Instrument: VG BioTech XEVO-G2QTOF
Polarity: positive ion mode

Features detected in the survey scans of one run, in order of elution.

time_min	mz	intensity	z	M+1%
1.03	141.959	3.4e2	-	-
1.03	256.081	3.4e2	-	-
1.04	277.037	4.2e2	-	-
1.04	124.037	4.5e2	-	-
1.04	109.028	3.0e2	-	-
1.04	396.036	7.1e2	-	-
1.04	174.075	5.7e2	-	-
1.05	321.962	6.1e2	-	-
1.05	293.013	3.3e2	-	-
1.05	324.012	3.1e2	-	-
1.05	277.031	4.7e2	-	-
1.05	124.039	3.4e2	-	-
1.05	322.970	5.3e2	1	31
1.05	277.936	6.0e2	-	-
1.08	310.091	3.5e2	-	-
1.08	263.021	4.7e2	-	-
1.08	202.952	5.6e2	-	-
1.09	335.946	3.8e2	-	-
1.09	263.017	4.5e2	-	-
1.09	322.973	4.5e2	-	-
1.09	381.086	7.8e2	-	-
1.10	142.121	4.9e2	-	-
1.10	349.025	5.4e2	-	-
1.10	263.959	5.2e2	-	-
1.10	150.078	3.1e2	-	-
1.10	251.070	3.6e2	-	-
1.11	335.939	5.6e2	-	-
1.11	134.045	4.1e2	-	-
1.11	142.122	5.6e2	-	-
1.11	409.035	3.9e2	-	-
1.11	380.974	7.1e2	-	-
1.11	141.016	5.4e2	-	-
1.11	158.017	3.1e2	-	-
1.11	310.087	3.8e2	-	-
1.12	440.982	3.3e2	-	-
1.12	409.027	5.2e2	-	-
1.12	150.059	3.2e2	-	-
1.13	309.092	6.3e2	-	-
1.13	101.022	4.2e2	-	-
1.14	391.985	5.6e2	-	-
1.14	310.092	4.1e2	-	-
1.14	335.950	5.1e2	-	-
1.14	204.019	3.8e2	-	-
1.14	492.897	3.3e2	-	-
1.14	134.043	3.2e2	-	-
1.15	232.989	4.5e2	-	-
1.15	68.997	4.9e2	-	-
1.15	435.981	3.7e2	-	-
1.16	215.016	6.1e2	-	-
1.16	148.031	3.5e2	-	-
1.17	172.094	5.3e2	-	-
1.17	233.057	3.3e2	-	-
1.17	174.077	4.5e2	-	-
1.17	436.982	3.1e2	-	-
1.17	440.983	7.8e2	-	-
1.17	420.972	4.6e2	-	-
1.17	212.008	3.7e2	-	-
1.17	682.929	3.5e2	-	-
1.17	391.989	7.2e2	-	-
1.17	158.016	5.8e2	-	-
1.17	335.941	6.3e2	-	-
1.17	263.964	3.2e2	-	-
1.18	212.007	4.6e2	-	-
1.18	395.990	4.5e2	-	-
1.18	158.020	4.0e2	-	-
1.19	309.091	4.4e2	-	-
1.19	148.058	4.7e2	-	-
1.19	72.082	4.5e2	-	-
1.20	158.015	6.4e2	-	-
1.20	408.031	7.8e2	-	-
1.20	391.987	5.2e2	-	-
1.20	682.922	3.9e2	-	-
1.21	141.021	3.4e2	-	-
1.21	231.992	4.1e2	-	-
1.21	683.924	3.3e2	-	-
1.21	309.095	3.5e2	-	-
1.21	72.080	5.5e2	-	-
1.21	440.979	8.4e2	-	-
1.21	172.010	4.9e2	-	-
1.22	68.997	5.9e2	-	-
1.22	158.019	5.0e2	-	-
1.22	128.070	4.1e2	-	-
1.22	131.023	3.5e2	-	-
1.22	232.992	4.4e2	-	-
1.22	347.976	3.9e2	-	-
1.22	141.015	3.2e2	-	-
1.22	256.082	4.7e2	-	-
1.23	439.982	6.4e2	-	-
1.23	112.011	4.1e2	-	-
1.23	391.983	6.0e2	-	-
1.23	174.078	4.8e2	-	-
1.23	435.981	3.7e2	-	-
1.23	130.120	3.2e2	-	-
1.23	148.059	5.7e2	-	-
1.23	435.974	5.2e2	-	-
1.23	179.050	4.1e2	-	-
1.23	335.944	6.6e2	-	-
1.24	124.039	6.1e2	-	-
1.24	256.078	5.0e2	-	-
1.24	408.033	7.3e2	-	-
1.24	130.123	7.4e2	-	-
1.24	335.935	6.2e2	-	-
1.24	141.017	3.2e2	-	-
1.25	874.946	3.3e2	-	-
1.25	256.083	4.2e2	-	-
1.25	391.990	4.2e2	-	-
1.25	420.968	3.7e2	-	-
1.26	174.076	3.3e2	-	-
1.26	439.982	5.7e2	-	-
1.27	440.988	5.9e2	-	-
1.27	131.028	3.0e2	-	-
1.27	186.113	8.1e2	-	-
1.27	394.976	4.2e2	-	-
1.28	158.960	3.1e2	-	-
1.28	335.945	7.4e2	-	-
1.28	172.095	3.9e2	-	-
1.28	204.018	3.5e2	-	-
1.28	277.030	3.3e2	-	-
1.29	309.090	5.1e2	-	-
1.29	128.107	4.4e2	-	-
1.29	348.069	3.3e2	-	-
1.29	240.110	3.2e2	-	-
1.29	310.089	4.9e2	-	-
1.29	193.032	4.0e2	-	-
1.30	160.094	3.1e2	-	-
1.30	408.033	4.1e2	-	-
1.30	440.975	3.7e2	-	-
1.30	172.009	3.4e2	-	-
1.30	348.076	4.7e2	-	-
1.30	335.943	7.3e2	-	-
1.30	335.980	3.8e2	-	-
1.31	233.057	3.4e2	-	-
1.31	277.031	3.4e2	-	-
1.31	148.060	5.3e2	-	-
1.31	141.958	4.1e2	-	-
1.31	212.006	3.2e2	-	-
1.31	202.952	3.6e2	-	-
1.32	148.031	3.1e2	-	-
1.32	348.071	6.2e2	-	-
1.32	172.095	4.9e2	-	-
1.32	381.081	3.7e2	-	-
1.33	439.985	3.7e2	-	-
1.33	142.123	5.2e2	-	-
1.33	391.979	3.4e2	-	-
1.33	439.979	3.7e2	-	-
1.33	172.093	3.9e2	-	-
1.33	202.948	3.2e2	-	-
1.34	201.955	5.4e2	-	-
1.34	162.020	6.4e2	-	-
1.34	133.031	5.9e2	-	-
1.35	335.939	7.7e2	-	-
1.35	439.979	3.7e2	-	-
1.35	202.951	3.1e2	-	-
1.36	201.959	5.0e2	-	-
1.36	148.061	4.4e2	-	-
1.36	142.121	3.3e2	-	-
1.36	201.954	6.4e2	-	-
1.36	193.031	4.0e2	-	-
1.36	408.029	3.6e2	-	-
1.36	180.051	3.4e2	-	-
1.37	204.019	3.3e2	-	-
1.37	440.973	3.4e2	-	-
1.37	391.984	3.6e2	-	-
1.38	439.984	3.5e2	-	-
1.38	180.054	3.0e2	-	-
1.38	172.008	3.3e2	-	-
1.39	263.956	8.2e2	-	-
1.39	212.008	4.5e2	-	-
1.39	394.980	5.9e2	-	-
1.39	335.945	5.7e2	-	-
1.39	215.022	3.2e2	-	-
1.39	112.010	3.1e2	-	-
1.40	335.935	3.4e2	1	30
1.40	251.068	4.8e2	-	-
1.40	439.974	3.4e2	-	-
1.40	201.954	7.3e2	-	-
1.41	187.986	3.2e2	-	-
1.42	291.954	4.8e2	-	-
1.42	215.013	4.7e2	-	-
1.43	263.957	5.7e2	-	-
1.43	172.097	7.5e2	1	15
1.43	440.981	7.1e2	-	-
1.43	201.959	5.8e2	-	-
1.43	131.022	3.4e2	-	-
1.43	215.015	5.2e2	-	-
1.43	158.020	3.9e2	-	-
1.44	391.981	5.2e2	-	-
1.44	87.007	3.0e2	-	-
1.44	440.982	5.6e2	-	-
1.44	176.028	3.9e2	-	-
1.44	442.975	3.2e2	-	-
1.44	201.956	5.5e2	-	-
1.44	435.974	3.3e2	-	-
1.44	233.054	3.2e2	-	-
1.45	439.980	6.6e2	-	-
1.45	310.095	3.9e2	-	-
1.45	394.999	4.9e2	-	-
1.45	137.059	4.0e2	-	-
1.46	131.023	3.9e2	-	-
1.46	172.010	4.7e2	2	28
1.46	172.096	8.4e2	-	-
1.46	435.981	4.2e2	-	-
1.46	112.012	3.8e2	-	-
1.46	198.147	3.5e2	-	-
1.47	682.907	3.3e2	-	-
1.47	158.016	8.1e2	-	-
1.47	232.986	4.0e2	-	-
1.47	210.061	3.7e2	-	-
1.47	176.025	3.7e2	-	-
1.47	154.086	3.6e2	-	-
1.47	144.100	3.1e2	-	-
1.48	112.010	4.6e2	-	-
1.48	442.975	3.1e2	-	-
1.48	148.060	7.2e2	-	-
1.48	232.991	3.8e2	-	-
1.48	144.104	3.3e2	-	-
1.48	68.997	6.5e2	-	-
1.48	408.033	6.4e2	-	-
1.48	176.028	3.8e2	-	-
1.49	212.009	5.6e2	2	32
1.49	148.029	3.3e2	-	-
1.50	144.102	5.0e2	-	-
1.50	112.012	4.6e2	-	-
1.50	335.940	3.3e2	-	-
1.50	391.991	5.5e2	-	-
1.51	385.063	5.0e2	-	-
1.51	440.982	8.5e2	-	-
1.51	182.082	6.5e2	-	-
1.51	347.976	4.6e2	-	-
1.51	291.951	3.8e2	-	-
1.51	308.022	3.5e2	-	-
1.51	210.058	3.1e2	-	-
1.51	682.914	3.5e2	-	-
1.51	172.061	3.2e2	-	-
1.51	335.938	3.3e2	-	-
1.52	190.073	4.3e2	-	-
1.52	232.992	3.8e2	-	-
1.52	309.089	3.5e2	-	-
1.52	212.006	6.4e2	-	-
1.52	439.969	3.5e2	-	-
1.53	391.988	5.3e2	-	-
1.53	263.959	3.9e2	-	-
1.53	112.013	3.4e2	-	-
1.53	347.972	3.2e2	-	-
1.53	148.062	4.9e2	-	-
1.53	442.973	3.6e2	-	-
1.53	148.031	3.1e2	-	-
1.53	440.980	7.9e2	-	-
1.53	291.949	3.6e2	-	-
1.54	335.942	4.5e2	-	-
1.54	165.055	4.2e2	-	-
1.54	263.955	6.1e2	-	-
1.54	210.063	3.4e2	-	-
1.55	201.956	5.3e2	-	-
1.55	439.989	3.2e2	-	-
1.55	394.982	6.6e2	-	-
1.56	291.951	3.9e2	-	-
1.56	394.988	5.9e2	-	-
1.56	148.059	5.8e2	-	-
1.56	439.981	3.4e2	-	-
1.56	204.020	3.3e2	-	-
1.56	335.941	6.0e2	-	-
1.56	263.959	5.7e2	-	-
1.56	165.055	4.1e2	-	-
1.60	263.955	5.8e2	-	-
1.60	201.959	4.2e2	-	-
1.60	215.015	3.3e2	-	-
1.61	308.085	5.3e2	-	-
1.61	201.957	4.9e2	-	-
1.62	308.090	6.7e2	-	-
1.62	172.059	3.5e2	-	-
1.63	308.097	5.8e2	-	-
1.63	202.950	4.4e2	-	-
1.64	291.950	4.1e2	-	-
1.65	437.966	3.1e2	-	-
1.66	393.991	4.8e2	-	-
1.66	230.995	3.8e2	-	-
1.67	201.953	3.4e2	-	-
1.68	141.958	6.8e2	-	-
1.68	437.979	3.9e2	-	-
1.68	230.987	4.9e2	-	-
1.69	438.982	3.0e2	-	-
1.69	190.072	4.8e2	-	-
1.69	202.955	3.4e2	-	-
1.69	202.952	4.4e2	-	-
1.70	172.061	3.6e2	-	-
1.70	128.951	3.5e2	-	-
1.70	130.966	3.9e2	-	-
1.71	148.060	4.8e2	-	-
1.71	335.947	3.9e2	-	-
1.71	158.961	7.4e2	-	-
1.72	335.940	3.0e2	-	-
1.72	157.012	8.4e2	-	-
1.73	147.027	5.1e2	-	-
1.73	190.070	8.0e2	-	-
1.73	263.953	3.2e2	-	-
1.74	308.093	7.1e2	-	-
1.75	277.071	3.3e2	-	-
1.75	190.072	4.3e2	-	-
1.75	230.991	3.3e2	-	-
1.75	130.965	4.7e2	-	-
1.75	198.151	3.2e2	-	-
1.75	332.135	5.0e2	-	-
1.77	157.010	5.4e2	-	-
1.77	147.030	3.4e2	-	-
1.77	277.071	4.2e2	-	-
1.77	198.149	3.2e2	-	-
1.77	241.157	4.5e2	-	-
1.77	230.990	3.4e2	-	-
1.78	157.013	7.9e2	-	-
1.78	136.074	6.3e2	-	-
1.78	230.985	3.5e2	-	-
1.78	319.983	4.6e2	-	-
1.78	138.090	4.3e2	-	-
1.79	241.155	4.5e2	-	-
1.80	175.085	5.4e2	-	-
1.82	147.028	4.2e2	-	-
1.82	138.091	5.8e2	-	-
1.82	307.083	6.6e2	-	-
1.83	157.013	6.3e2	-	-
1.84	202.950	4.4e2	-	-
1.84	241.152	3.6e2	-	-
1.85	130.966	4.5e2	-	-
1.85	202.179	3.7e2	-	-
1.85	241.157	3.5e2	-	-
1.86	136.062	4.3e2	-	-
1.86	202.953	3.6e2	-	-
1.87	202.182	4.5e2	-	-
1.88	308.090	3.9e2	-	-
1.88	241.153	3.6e2	-	-
1.88	142.121	3.1e2	-	-
1.88	133.104	6.6e2	-	-
1.89	147.029	3.8e2	-	-
1.90	269.149	3.1e2	-	-
1.91	142.125	3.4e2	-	-
1.91	202.951	5.2e2	-	-
1.92	152.056	7.7e2	-	-
1.92	284.100	3.4e2	-	-
1.92	142.121	3.8e2	-	-
1.92	141.958	4.8e2	-	-
1.92	157.013	4.1e2	-	-
1.92	202.947	3.3e2	-	-
1.93	111.007	3.2e2	-	-
1.93	308.091	3.2e2	-	-
1.94	158.001	5.4e2	-	-
1.94	476.121	5.2e2	-	-
1.97	476.124	6.6e2	-	-
1.97	308.084	3.6e2	-	-
1.97	291.084	4.5e2	-	-
1.97	476.117	4.4e2	-	-
1.98	326.145	5.8e2	-	-
1.98	203.080	3.2e2	-	-
1.98	111.019	3.2e2	-	-
1.99	169.976	3.5e2	-	-
2.00	202.955	3.6e2	-	-
2.00	169.976	3.2e2	-	-
2.01	202.951	5.3e2	-	-
2.01	157.012	4.6e2	-	-
2.01	308.092	4.0e2	-	-
2.01	182.984	3.4e2	-	-
2.02	168.100	3.2e2	-	-
2.02	175.086	7.4e2	-	-
2.02	325.136	4.3e2	-	-
2.02	128.952	3.1e2	-	-
2.04	306.101	4.3e2	-	-
2.04	141.959	4.2e2	-	-
2.05	158.003	5.4e2	-	-
2.05	168.101	7.6e2	-	-
2.06	476.121	7.2e2	-	-
2.06	303.086	5.0e2	-	-
2.06	166.085	4.6e2	-	-
2.07	303.083	6.8e2	-	-
2.07	271.074	3.5e2	-	-
2.08	130.966	6.7e2	-	-
2.08	538.125	3.9e2	-	-
2.08	110.019	3.2e2	-	-
2.09	128.949	4.6e2	-	-
2.09	139.001	4.2e2	-	-
2.09	158.002	5.3e2	-	-
2.11	286.141	5.4e2	-	-
2.12	286.135	6.2e2	-	-
2.13	181.065	6.6e2	-	-
2.13	411.072	4.2e2	-	-
2.14	150.072	3.2e2	-	-
2.14	127.070	6.7e2	-	-
2.14	128.952	4.1e2	-	-
2.14	88.112	3.1e2	-	-
2.14	411.072	7.0e2	-	-
2.14	286.142	6.2e2	-	-
2.15	181.046	3.2e2	-	-
2.15	411.076	6.6e2	-	-
2.15	127.072	7.1e2	-	-
2.15	286.135	4.6e2	-	-
2.16	164.042	7.1e2	-	-
2.16	605.234	5.0e2	-	-
2.16	181.062	3.6e2	-	-
2.16	128.948	3.4e2	-	-
2.16	467.050	4.6e2	-	-
2.18	181.051	3.5e2	-	-
2.19	193.068	6.0e2	-	-
